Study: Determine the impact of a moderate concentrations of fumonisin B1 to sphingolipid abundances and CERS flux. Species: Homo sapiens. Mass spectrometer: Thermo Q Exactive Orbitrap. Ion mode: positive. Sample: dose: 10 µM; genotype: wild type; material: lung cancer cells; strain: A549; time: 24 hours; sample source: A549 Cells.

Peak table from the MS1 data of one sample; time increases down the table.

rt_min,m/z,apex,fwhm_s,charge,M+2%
9.93,716.406,1.4e5,5,-,-
9.94,711.877,5.2e5,5,1,-
9.94,701.889,5.1e5,4,-,-
9.94,606.450,2.7e5,7,1,-
9.94,425.378,1.8e5,5,-,-
9.95,776.233,1.1e6,5,1,45
9.95,700.886,1.1e6,5,2,-
9.95,460.415,2.8e5,5,1,-
9.95,680.890,2.7e5,5,2,-
9.95,790.313,2.4e5,6,-,-
9.95,678.905,2.3e5,5,2,-
9.95,414.358,2.3e5,6,-,-
9.95,702.391,1.8e5,4,-,-
9.95,1394.757,1.5e5,4,1,-
9.95,478.369,1.2e5,4,-,-
9.95,740.857,1.2e5,5,-,-
9.95,1339.796,1.2e5,3,-,-
9.96,689.895,1.7e5,3,2,-
9.96,1400.765,1.6e5,6,1,-
9.96,719.863,1.3e5,3,-,-
9.98,796.264,7.0e5,11,1,-
9.98,712.379,5.4e5,5,1,-
9.98,772.303,3.7e5,9,-,-
9.98,647.513,2.7e5,5,1,-
9.98,810.529,1.7e5,13,-,-
9.98,1338.792,1.6e5,4,-,-
9.98,775.491,1.3e5,6,-,-
9.99,507.478,5.6e5,8,-,-
9.99,1169.717,2.0e5,4,-,-
9.99,355.070,1.8e5,10,-,-
9.99,383.400,1.7e5,4,-,-
9.99,1360.815,1.5e5,4,-,-
9.99,490.471,1.3e5,7,-,-
10.00,697.659,1.6e6,4,1,16
10.00,425.339,2.5e5,6,-,-
10.00,520.510,1.4e5,7,-,-
10.00,668.583,1.2e5,9,-,-
10.00,531.476,1.3e6,5,1,-
10.00,429.373,5.3e5,7,1,-
10.00,526.520,5.2e5,5,1,-
10.00,303.305,3.8e5,5,-,-
10.00,355.369,3.6e5,4,-,-
10.00,545.492,3.6e5,4,1,-
10.00,529.460,3.3e5,4,-,-
10.00,815.484,2.0e5,12,-,-
10.00,491.483,1.9e5,5,-,-
10.00,1066.544,1.7e5,4,-,-
10.00,788.527,1.4e5,6,-,-
10.00,833.547,1.3e5,4,-,-
10.00,970.444,1.3e5,8,-,-
10.01,766.545,6.2e5,5,1,-
10.01,376.298,3.7e5,5,-,-
10.01,509.493,3.7e5,5,-,-
10.01,524.504,3.6e5,7,1,-
10.01,489.467,3.4e5,7,-,-
10.01,385.347,3.3e5,5,-,-
10.01,1006.663,2.2e5,5,1,-
10.01,508.481,2.1e5,6,-,-
10.01,1532.764,2.0e5,4,-,-
10.01,393.195,1.4e5,8,-,-
10.01,550.520,1.3e5,5,-,-
10.01,774.949,1.3e5,5,-,-
10.02,1153.723,1.5e6,5,1,34
10.02,1175.705,7.1e5,5,1,40
10.02,1197.686,1.9e5,4,-,-
10.02,547.472,1.9e5,15,-,-
10.02,906.476,1.7e5,3,-,-
10.02,540.536,1.6e5,6,-,-
10.02,367.336,1.4e5,6,-,-
10.02,542.479,1.3e5,19,-,-
10.03,744.563,1.1e6,6,1,-
10.03,568.531,2.4e5,7,1,-
10.03,1181.206,2.0e5,3,-,-
10.03,1170.750,1.7e5,4,-,-
10.04,449.361,2.3e5,5,-,-
10.04,969.441,1.7e5,9,-,-
10.04,427.379,1.7e5,6,-,-
10.04,456.441,1.6e5,5,-,-
10.05,788.298,3.1e5,12,1,-
10.05,650.476,2.0e5,5,1,-
10.05,446.400,1.8e5,6,-,-
10.07,836.545,2.8e5,10,-,-
10.07,601.518,1.8e5,13,1,-
10.07,577.520,1.7e5,18,1,-
10.07,596.562,1.4e5,8,-,-
10.07,842.504,1.4e5,10,-,-
10.07,438.439,1.3e5,6,-,-
10.08,844.498,4.8e5,5,1,-
10.08,1229.739,2.3e5,5,1,-
10.08,838.490,1.4e5,4,-,-
10.08,612.164,1.2e5,5,-,-
10.09,822.516,1.5e6,5,1,15
10.09,911.482,1.2e6,10,1,-
10.09,800.534,8.5e5,5,1,13
10.09,750.566,2.0e5,5,1,-
10.09,1689.028,1.3e5,4,1,65
10.09,1253.170,1.3e5,5,-,-
10.10,817.561,1.4e6,5,1,13
10.10,905.475,2.8e5,6,-,-
10.10,559.544,1.7e5,8,-,-
10.11,831.497,7.3e5,4,1,20
10.11,824.582,2.0e5,25,1,-
10.11,927.457,1.6e5,9,-,-
10.11,1756.010,1.3e5,6,1,50
10.12,861.549,2.3e5,5,-,-
10.12,541.532,1.8e5,5,-,-
10.12,581.525,1.4e5,7,-,-
10.13,865.501,3.1e5,5,1,-
10.13,929.553,1.3e5,5,-,-
10.13,747.495,1.3e6,5,1,8
10.13,769.477,4.6e5,5,1,-
10.13,1358.818,3.4e5,5,1,46
10.13,843.519,1.9e5,4,1,-
10.13,695.508,1.4e5,9,-,-
10.13,887.482,1.2e5,9,-,-
10.14,1375.845,3.8e5,4,1,49
10.14,1380.800,3.7e5,5,1,60
10.14,860.545,3.5e5,10,-,-
10.14,825.508,2.2e5,5,1,-
10.14,724.507,1.6e5,5,-,-
10.15,773.338,1.7e5,7,-,-
10.15,793.325,1.4e5,4,-,-
10.16,419.316,8.1e5,17,-,-
10.16,673.528,6.0e5,5,1,12
10.16,939.597,2.1e5,5,1,-
10.16,801.508,1.7e5,7,-,-
10.16,350.342,1.7e5,4,-,-
10.16,837.548,1.4e5,12,-,-
10.17,934.642,1.6e6,5,1,18
10.17,756.311,3.1e5,13,-,-
10.17,387.290,2.4e5,12,-,-
10.17,841.501,2.0e5,10,-,-
10.17,441.298,1.9e5,14,1,-
10.17,472.114,1.6e5,5,-,-
10.17,955.571,1.4e5,4,1,-
10.19,756.272,1.5e5,20,-,-
10.20,420.319,2.6e5,14,-,-
10.20,1155.738,1.5e5,4,1,51
10.21,712.518,5.1e5,4,1,-
10.21,603.534,2.3e5,13,1,-
10.22,756.482,6.4e5,5,1,13
10.22,539.498,2.5e5,4,-,-
10.22,814.441,1.2e5,5,-,-
10.23,328.321,1.2e6,4,1,-
10.23,1195.223,4.8e5,4,1,-
10.23,874.545,2.4e5,6,1,-
10.23,879.501,1.8e5,5,1,-
10.23,395.389,1.4e5,6,-,-
10.23,617.549,1.2e5,8,-,-
10.24,597.489,3.5e5,6,1,-
10.24,523.473,1.3e5,11,-,-
10.25,776.581,1.2e6,5,1,12
10.25,554.342,1.9e5,8,1,-
10.25,711.492,1.8e5,6,-,-
10.25,793.325,1.3e5,4,-,-
10.26,676.492,3.4e5,10,1,-
10.26,798.564,2.9e5,9,1,-
10.27,891.516,5.9e5,17,1,-
10.27,887.564,4.5e5,16,-,-
10.27,851.524,3.5e5,7,1,25
10.27,913.498,2.4e5,7,-,-
10.27,870.538,1.7e5,7,1,-
10.27,898.274,2.0e5,6,1,-
10.27,522.393,1.7e5,5,1,-
10.27,802.597,1.3e5,8,-,-
10.28,858.281,7.2e5,8,1,-
10.28,566.455,4.6e5,5,1,-
10.28,812.545,2.9e5,5,-,-
10.28,427.358,2.2e5,6,1,-
10.29,876.292,5.6e5,6,1,-
10.29,388.358,2.0e5,4,-,-
10.30,886.557,8.6e5,22,-,-
10.30,565.520,2.5e5,7,1,-
10.30,888.567,1.6e5,12,-,-
10.30,519.514,1.5e5,6,1,-
10.30,914.501,1.3e5,12,1,-
10.30,720.574,1.3e5,6,-,-
10.31,582.546,3.0e5,8,1,-
10.31,587.502,2.4e5,8,1,-
10.32,640.413,4.6e5,5,1,12
10.32,661.528,3.5e5,5,1,-
10.32,645.369,3.2e5,5,1,-
10.32,567.324,2.5e5,4,1,-
10.33,719.570,2.8e5,5,-,-
10.33,773.338,1.3e5,5,-,-
10.34,774.566,2.3e5,8,1,-
10.34,853.482,2.0e5,5,1,-
10.34,573.488,1.7e5,13,-,-
10.34,826.545,5.6e5,6,1,13
10.35,831.500,6.7e5,6,1,-
10.35,905.516,3.1e5,6,-,-
10.35,756.311,2.8e5,7,-,-
10.35,442.331,1.7e5,4,-,-
10.36,817.500,3.4e5,5,1,-
10.36,809.519,3.0e5,7,1,-
10.36,795.518,2.5e5,6,1,-
10.36,862.561,2.3e5,13,-,-
10.36,813.548,1.5e5,11,-,-
10.37,777.507,2.2e5,5,1,-
10.37,691.539,1.9e5,5,1,-
